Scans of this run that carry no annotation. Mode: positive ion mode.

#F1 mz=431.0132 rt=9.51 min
DOMINANT, over 50%: 226.951
MAJOR, 15 to 50%: 429.320
MINOR, 4 to 15%: 137.098 158.961 220.934 235.123 291.073 411.799 428.728 429.239

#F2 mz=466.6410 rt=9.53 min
DOMINANT, over 50%: 200.959 223.146 242.283 260.967 263.129 337.021 369.080 382.921 423.933 463.808

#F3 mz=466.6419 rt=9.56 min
DOMINANT, over 50%: 158.966 188.053 189.225 196.106 214.020 336.203 341.232 370.714 461.172 463.362

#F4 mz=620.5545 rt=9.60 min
DOMINANT, over 50%: 177.109 222.065 226.949 264.134 320.871 340.365 379.323 618.430 618.460 618.942

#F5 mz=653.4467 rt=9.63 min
DOMINANT, over 50%: 503.241 523.233 535.268 551.273 552.270 579.255
MAJOR, 15 to 50%: 451.208 467.238 536.283 620.912

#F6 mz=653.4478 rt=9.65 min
DOMINANT, over 50%: 503.244 535.271 552.274
MAJOR, 15 to 50%: 451.217 452.214 507.274 508.281 579.260 580.264 635.289

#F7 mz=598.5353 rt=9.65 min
DOMINANT, over 50%: 114.135 175.093 221.145 288.942 294.936 362.925 513.755 562.850 595.908 596.403

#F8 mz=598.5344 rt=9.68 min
DOMINANT, over 50%: 128.039 278.204 286.218 360.185 464.391 554.204 587.396 595.381 595.913 596.377

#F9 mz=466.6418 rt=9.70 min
DOMINANT, over 50%: 464.366
MAJOR, 15 to 50%: 242.206 270.239
MINOR, 4 to 15%: 214.254 270.157 298.274 299.282 366.305 380.257 464.292

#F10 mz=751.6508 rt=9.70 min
DOMINANT, over 50%: 220.937 226.951 239.959 270.229 326.128 514.426 535.266 605.285 691.460 749.511

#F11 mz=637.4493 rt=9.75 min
DOMINANT, over 50%: 545.252 559.270 619.295
MAJOR, 15 to 50%: 362.928 503.241 531.237 560.277 587.268 620.291 634.463

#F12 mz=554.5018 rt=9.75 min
DOMINANT, over 50%: 125.091 146.090 265.163 276.226 279.231 314.222 349.062 392.237 422.889 551.448

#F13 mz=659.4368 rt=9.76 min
DOMINANT, over 50%: 226.948 542.257 583.265 599.261 609.256 628.255 642.298 657.363
MAJOR, 15 to 50%: 529.252 607.709

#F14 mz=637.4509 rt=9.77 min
DOMINANT, over 50%: 545.254 559.269 619.291
MAJOR, 15 to 50%: 422.245 546.255 560.272 573.250 574.252 587.265 620.293

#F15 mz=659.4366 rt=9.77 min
DOMINANT, over 50%: 158.963 585.242 587.264 599.264 600.262 613.244 657.377
MAJOR, 15 to 50%: 536.959 555.236 571.224

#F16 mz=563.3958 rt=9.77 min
DOMINANT, over 50%: 503.244 504.247
MAJOR, 15 to 50%: 531.236
MINOR, 4 to 15%: 226.955 453.159 476.256 505.249 532.244 533.258 561.369

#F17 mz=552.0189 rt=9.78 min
DOMINANT, over 50%: 211.090 232.125 298.287 417.248 491.236 503.445 505.411 513.879 534.564 543.374

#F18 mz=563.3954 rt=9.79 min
DOMINANT, over 50%: 503.242
MAJOR, 15 to 50%: 158.966 362.925 430.917 504.248 505.252
MINOR, 4 to 15%: 289.929 424.897 531.241 534.282

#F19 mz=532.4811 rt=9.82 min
DOMINANT, over 50%: 515.249 530.524
MAJOR, 15 to 50%: 158.958 240.193 298.167 362.913 529.859 529.895 530.374 530.688

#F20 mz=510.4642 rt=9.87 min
DOMINANT, over 50%: 508.580
MINOR, 4 to 15%: 169.026 177.091 189.072 226.947 268.107 309.887 422.861 453.778 499.847

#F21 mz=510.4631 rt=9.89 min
DOMINANT, over 50%: 508.580
MAJOR, 15 to 50%: 507.324
MINOR, 4 to 15%: 226.947 336.264 428.257 472.759 499.351 499.862 500.861 508.388

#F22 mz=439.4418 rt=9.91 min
DOMINANT, over 50%: 437.234 437.388
MAJOR, 15 to 50%: 305.181 306.888 371.162 395.259 396.384 421.198 429.909 437.793

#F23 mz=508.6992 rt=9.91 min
DOMINANT, over 50%: 84.017 158.962 188.102 242.210 256.293 306.887 343.129 499.345 505.292 506.317

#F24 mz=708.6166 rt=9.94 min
DOMINANT, over 50%: 226.950 493.314 519.325
MAJOR, 15 to 50%: 488.880 493.255 494.563 520.329 566.201 669.467 705.498

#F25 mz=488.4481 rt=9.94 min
DOMINANT, over 50%: 324.178 351.697 420.206 427.194 477.348 478.344 485.297 485.792 486.560 486.830

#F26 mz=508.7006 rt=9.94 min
DOMINANT, over 50%: 159.967 166.091 218.138 256.267 285.300 301.182 362.926 374.919 439.343 494.507

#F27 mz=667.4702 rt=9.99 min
DOMINANT, over 50%: 226.950 566.287
MAJOR, 15 to 50%: 430.903 466.237 521.279 575.259 593.279 624.337 649.298 650.312

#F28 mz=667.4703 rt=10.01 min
DOMINANT, over 50%: 566.288 664.421
MAJOR, 15 to 50%: 226.951 430.922 479.232 507.269 551.267 559.281 565.277 604.395

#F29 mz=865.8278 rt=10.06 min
DOMINANT, over 50%: 181.050 226.950 242.935 388.858 407.286 634.866 694.677
MAJOR, 15 to 50%: 294.154 353.146 443.750

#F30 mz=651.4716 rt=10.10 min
DOMINANT, over 50%: 559.267 560.272 633.307
MAJOR, 15 to 50%: 459.215 531.239 561.280 587.263 588.273 620.404 634.306

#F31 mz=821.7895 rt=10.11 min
DOMINANT, over 50%: 158.964 226.949 314.834 332.145 343.133 523.593 539.371 563.473 592.818 785.541

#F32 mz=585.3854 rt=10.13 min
DOMINANT, over 50%: 582.402 582.904
MAJOR, 15 to 50%: 583.405
MINOR, 4 to 15%: 311.942 450.847 518.965 554.375 581.040 581.831 582.542

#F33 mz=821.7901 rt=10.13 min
DOMINANT, over 50%: 226.951 817.641
MAJOR, 15 to 50%: 158.962 205.112 320.891 336.852 430.938 508.587 785.548 787.035

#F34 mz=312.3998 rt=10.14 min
DOMINANT, over 50%: 99.083 103.930 108.098 109.912 114.088 166.160 172.167 184.167 268.957 270.277

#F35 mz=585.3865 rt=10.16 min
DOMINANT, over 50%: 582.400 582.900
MAJOR, 15 to 50%: 583.411
MINOR, 4 to 15%: 277.172 350.217 497.210 501.113 581.646 582.348 582.464

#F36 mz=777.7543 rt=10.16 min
DOMINANT, over 50%: 158.972 205.038 226.955 302.078 305.184 374.807 603.958 712.152 774.881 775.513

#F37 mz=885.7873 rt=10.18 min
DOMINANT, over 50%: 494.564 495.299 495.567
MAJOR, 15 to 50%: 226.951 496.298
MINOR, 4 to 15%: 413.268 414.266 496.566 497.306 821.591

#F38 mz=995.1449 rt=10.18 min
DOMINANT, over 50%: 522.599
MAJOR, 15 to 50%: 523.601
MINOR, 4 to 15%: 158.968 226.949 306.232 522.659 523.365 524.602 577.460 637.285

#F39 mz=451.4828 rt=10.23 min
DOMINANT, over 50%: 413.263
MAJOR, 15 to 50%: 114.090 268.200 295.091 315.113 358.884 410.969 448.463 449.203 449.272

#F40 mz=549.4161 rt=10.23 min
DOMINANT, over 50%: 435.255 447.225 547.270
MAJOR, 15 to 50%: 433.211 473.206 474.209 477.229 517.259 521.295 522.288

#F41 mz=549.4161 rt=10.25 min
DOMINANT, over 50%: 360.327 379.174 433.237 434.244 435.243 447.222 448.227 461.238 547.271 549.423

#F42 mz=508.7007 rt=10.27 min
DOMINANT, over 50%: 226.946 306.894 371.163
MAJOR, 15 to 50%: 166.091 169.167 216.920 235.127 256.296 328.832 439.149

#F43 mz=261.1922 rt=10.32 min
DOMINANT, over 50%: 93.914 102.953 132.062 159.118 188.984 203.066 221.010 248.125 259.073 259.283

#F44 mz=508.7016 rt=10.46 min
DOMINANT, over 50%: 226.949 254.139 256.275 306.897 371.165 492.541
MAJOR, 15 to 50%: 243.799 255.148 284.331 469.343

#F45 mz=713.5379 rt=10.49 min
DOMINANT, over 50%: 535.272
MAJOR, 15 to 50%: 226.950 371.166 434.208 442.866 462.249 522.602 536.278 685.369 711.425

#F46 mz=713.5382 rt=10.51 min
DOMINANT, over 50%: 535.270
MAJOR, 15 to 50%: 158.964 226.952 435.249 536.273
MINOR, 4 to 15%: 107.045 461.236 507.283 535.341 711.567

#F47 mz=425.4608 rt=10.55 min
DOMINANT, over 50%: 170.076 171.002 200.236 219.925 237.194 268.131 299.258 301.189 407.365 421.119

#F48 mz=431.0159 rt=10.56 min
DOMINANT, over 50%: 226.950
MAJOR, 15 to 50%: 158.962 429.364
MINOR, 4 to 15%: 90.975 158.994 159.949 228.952 252.886 320.866 429.319

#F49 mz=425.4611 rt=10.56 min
DOMINANT, over 50%: 107.045 158.962 229.286 243.161 244.889 288.917 329.241 354.886 377.160 379.180

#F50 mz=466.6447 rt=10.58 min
DOMINANT, over 50%: 226.946 242.282 450.428 451.366 463.284 464.300
MAJOR, 15 to 50%: 206.039 260.827 334.936 463.322

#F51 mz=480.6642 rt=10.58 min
DOMINANT, over 50%: 156.157 228.257 243.295 254.288 321.232 371.173 412.701 441.498 477.868 478.294

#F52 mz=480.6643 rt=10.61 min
DOMINANT, over 50%: 199.132 227.249 270.320 343.075 399.215 441.299 441.708 448.817 449.733 478.529

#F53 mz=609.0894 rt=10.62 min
DOMINANT, over 50%: 200.955 214.159 226.953 238.908 249.157 304.973 404.922 495.165
MAJOR, 15 to 50%: 163.985 517.945

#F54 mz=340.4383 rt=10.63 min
DOMINANT, over 50%: 338.342
MAJOR, 15 to 50%: 126.143 135.116 227.210 233.245 247.244 283.281 303.300 321.316 338.120

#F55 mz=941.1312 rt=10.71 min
DOMINANT, over 50%: 522.598 523.597
MAJOR, 15 to 50%: 226.952 362.923 524.606
MINOR, 4 to 15%: 430.913 494.573 521.587 523.663 937.745

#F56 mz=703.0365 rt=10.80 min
DOMINANT, over 50%: 226.950 430.914
MAJOR, 15 to 50%: 158.962 294.932 362.925 498.898
MINOR, 4 to 15%: 215.174 262.931 432.935 701.523

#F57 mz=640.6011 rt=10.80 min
DOMINANT, over 50%: 204.877 226.951 301.204 302.227 557.785 594.586 626.625 632.411 638.678 640.598

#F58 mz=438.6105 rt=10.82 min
DOMINANT, over 50%: 242.283 243.289 301.170 321.862 371.174 372.161 421.317 431.794 436.371 436.508

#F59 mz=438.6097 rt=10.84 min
DOMINANT, over 50%: 184.892 217.249 238.906 253.884 270.321 321.144 325.284 326.886 371.161 436.516

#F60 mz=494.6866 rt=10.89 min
DOMINANT, over 50%: 226.950
MAJOR, 15 to 50%: 242.285 362.925 492.547
MINOR, 4 to 15%: 158.962 430.912 441.299 455.332 491.969 492.285

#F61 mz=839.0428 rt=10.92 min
DOMINANT, over 50%: 226.951 566.885
MAJOR, 15 to 50%: 158.965 430.912 498.897 634.872 702.875
MINOR, 4 to 15%: 227.010 266.988 837.495

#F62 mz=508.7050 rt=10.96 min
DOMINANT, over 50%: 441.296
MAJOR, 15 to 50%: 223.093 240.273 254.247 256.256 318.785 328.208 461.794 505.834 506.568

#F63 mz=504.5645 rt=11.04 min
DOMINANT, over 50%: 184.883 371.157 388.843 437.230 501.325 502.346
MAJOR, 15 to 50%: 252.874 256.306 320.858 502.440

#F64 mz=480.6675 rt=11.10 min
DOMINANT, over 50%: 441.301
MAJOR, 15 to 50%: 120.990 242.283 258.280 259.276 285.305 371.164 464.518 477.322 478.303

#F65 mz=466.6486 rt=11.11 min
DOMINANT, over 50%: 158.966 188.045 226.948 242.281 464.307
MAJOR, 15 to 50%: 212.193 261.141 463.429 464.192 464.532

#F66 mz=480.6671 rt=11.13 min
DOMINANT, over 50%: 136.110 151.109 222.977 226.264 258.270 345.094 439.169 441.303 464.521
MAJOR, 15 to 50%: 343.145

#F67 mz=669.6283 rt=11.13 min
DOMINANT, over 50%: 226.953 430.918 667.393
MAJOR, 15 to 50%: 263.949 265.962 294.937 362.926 416.244 498.903 666.403

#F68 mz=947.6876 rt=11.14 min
DOMINANT, over 50%: 226.953 336.925 430.914 437.186 498.895
MAJOR, 15 to 50%: 248.169 265.978 268.948 367.193 538.919

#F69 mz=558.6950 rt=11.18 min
DOMINANT, over 50%: 226.952
MAJOR, 15 to 50%: 321.126 354.889 420.880 515.380 516.374 516.505 523.480 555.334 556.584

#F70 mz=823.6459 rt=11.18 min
DOMINANT, over 50%: 535.269 536.273
MAJOR, 15 to 50%: 137.099 158.967 215.104 226.949 271.172 746.257 796.442 821.576

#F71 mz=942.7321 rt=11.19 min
DOMINANT, over 50%: 226.951
MAJOR, 15 to 50%: 282.294 310.125 341.679 362.922 430.914 508.584 522.592 523.597 634.870

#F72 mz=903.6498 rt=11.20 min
DOMINANT, over 50%: 226.950 362.927 466.538
MAJOR, 15 to 50%: 158.963 467.540 498.902 564.264 566.901 634.875 770.860

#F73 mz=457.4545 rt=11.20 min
DOMINANT, over 50%: 233.088 345.216
MAJOR, 15 to 50%: 120.965 346.220 455.315
MINOR, 4 to 15%: 90.982 347.221 363.224 393.202 455.268

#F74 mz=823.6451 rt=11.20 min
DOMINANT, over 50%: 535.269
MAJOR, 15 to 50%: 158.964 536.276 537.275
MINOR, 4 to 15%: 226.951 362.933 430.909 457.340 461.231 508.269

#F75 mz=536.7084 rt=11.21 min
DOMINANT, over 50%: 284.300 458.353 494.528 534.595
MAJOR, 15 to 50%: 129.993 158.961 187.053 285.315 471.804 533.325

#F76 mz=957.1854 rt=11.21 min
DOMINANT, over 50%: 522.597
MAJOR, 15 to 50%: 523.601
MINOR, 4 to 15%: 226.949 524.601
TRACE, up to 4%: 158.964 320.868 362.927 430.909 526.550 634.889

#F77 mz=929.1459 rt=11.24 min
DOMINANT, over 50%: 494.566
MAJOR, 15 to 50%: 495.568
MINOR, 4 to 15%: 226.952 496.571
TRACE, up to 4%: 430.909 456.835 471.305 494.723 498.903 728.798

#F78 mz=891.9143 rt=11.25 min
DOMINANT, over 50%: 457.341
MAJOR, 15 to 50%: 226.949 345.215 458.342
MINOR, 4 to 15%: 120.962 233.088 362.929 430.914 459.346 888.585

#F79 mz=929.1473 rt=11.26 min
DOMINANT, over 50%: 494.565
MAJOR, 15 to 50%: 226.949 495.568
MINOR, 4 to 15%: 242.924 362.932 388.853 430.909 496.577 728.803 927.611

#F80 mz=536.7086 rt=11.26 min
DOMINANT, over 50%: 284.295 457.342
MAJOR, 15 to 50%: 113.102 295.320 458.339 489.809 494.530 533.323 534.344 534.357

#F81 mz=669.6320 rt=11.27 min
DOMINANT, over 50%: 226.951
MAJOR, 15 to 50%: 158.962 243.178 362.925 430.915 431.926 446.824 496.810 498.896 667.391

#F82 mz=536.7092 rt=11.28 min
DOMINANT, over 50%: 284.297
MAJOR, 15 to 50%: 200.956 256.265 259.791 400.810 456.322 471.782 533.564 533.823 534.279

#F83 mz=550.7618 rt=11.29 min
DOMINANT, over 50%: 497.280
MAJOR, 15 to 50%: 441.213 498.282 548.357
MINOR, 4 to 15%: 256.265 364.166 475.301 481.261 482.259 499.290

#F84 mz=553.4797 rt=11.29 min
DOMINANT, over 50%: 497.279
MAJOR, 15 to 50%: 498.283
MINOR, 4 to 15%: 441.221 499.286 550.626 551.354 551.633 551.834
TRACE, up to 4%: 240.280 551.476

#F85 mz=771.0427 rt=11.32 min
DOMINANT, over 50%: 226.950 498.902
MAJOR, 15 to 50%: 158.963 362.925 430.913 566.890 634.882
MINOR, 4 to 15%: 499.904 702.860 767.538

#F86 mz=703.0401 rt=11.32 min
DOMINANT, over 50%: 226.951 430.914
MAJOR, 15 to 50%: 158.964 362.923 498.901 569.456 570.455 634.865 701.398 701.536

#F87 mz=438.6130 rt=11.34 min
DOMINANT, over 50%: 98.986 242.284 260.882 371.162 392.190
MAJOR, 15 to 50%: 148.028 212.247 334.197 377.915 436.119

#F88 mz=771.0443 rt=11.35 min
DOMINANT, over 50%: 226.952
MAJOR, 15 to 50%: 362.929 430.913 494.567 498.901 499.903 566.894 634.878
MINOR, 4 to 15%: 158.965 159.141

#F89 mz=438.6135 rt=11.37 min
DOMINANT, over 50%: 371.162
MAJOR, 15 to 50%: 185.886 213.984 242.288 286.313 301.173 303.109 315.155 360.317 379.210

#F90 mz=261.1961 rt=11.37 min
DOMINANT, over 50%: 140.160 158.051 179.007 203.119 217.882 222.002 259.112 259.143 259.287

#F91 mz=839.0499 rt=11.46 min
DOMINANT, over 50%: 226.950
MAJOR, 15 to 50%: 158.964 362.924 430.915 498.902 566.889 634.884 702.870
MINOR, 4 to 15%: 175.120 355.060

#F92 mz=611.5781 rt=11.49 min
DOMINANT, over 50%: 611.581
MINOR, 4 to 15%: 159.003 184.157 205.210 227.007 390.436 471.130 565.721 576.547 609.179

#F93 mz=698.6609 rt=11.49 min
DOMINANT, over 50%: 227.008
MAJOR, 15 to 50%: 159.006 431.022 567.037 698.665
MINOR, 4 to 15%: 243.243 431.120 460.511 499.038 696.794

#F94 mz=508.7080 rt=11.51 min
DOMINANT, over 50%: 508.711
MINOR, 4 to 15%: 505.653
TRACE, up to 4%: 119.001 148.965 227.010 439.256 441.145 441.414 469.449 506.685

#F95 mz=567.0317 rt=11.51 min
DOMINANT, over 50%: 227.008 564.602
MAJOR, 15 to 50%: 159.004 295.014 363.020 364.017 431.020 565.512
MINOR, 4 to 15%: 522.695 546.731

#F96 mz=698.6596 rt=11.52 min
DOMINANT, over 50%: 159.003 227.009 431.025 698.661
MAJOR, 15 to 50%: 363.018 567.030 635.041 696.796
MINOR, 4 to 15%: 266.030 440.518

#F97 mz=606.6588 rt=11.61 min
DOMINANT, over 50%: 200.946 265.959 282.273 294.939 322.084 336.925 401.940 430.913 469.941 603.417

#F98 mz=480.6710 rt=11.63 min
DOMINANT, over 50%: 189.027 206.877 250.796 254.283 441.294 441.355 465.531 477.474 478.284 478.466

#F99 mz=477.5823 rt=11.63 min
DOMINANT, over 50%: 441.267 475.326
MAJOR, 15 to 50%: 281.915 287.149 326.878 409.211 446.260 474.306 474.352 475.516

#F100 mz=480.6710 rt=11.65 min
DOMINANT, over 50%: 441.296 465.528
MAJOR, 15 to 50%: 194.953 216.103 226.263 289.200 411.114 477.280 477.465 478.233

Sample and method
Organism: Cyanobacteria
Mass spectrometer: maXis
Study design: A library of chromatographic fractions from cyanobacteria collections was profiled by LC-MS/MS for molecular networking and natural product discovery. Runs are plate-well fractions plus DMSO and solvent blanks; no treatment comparison is designed.
Preparation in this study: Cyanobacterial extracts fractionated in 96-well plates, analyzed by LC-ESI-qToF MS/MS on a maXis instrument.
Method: LC-ESI-qToF MS/MS, maXis
Project: Cyanobacteria
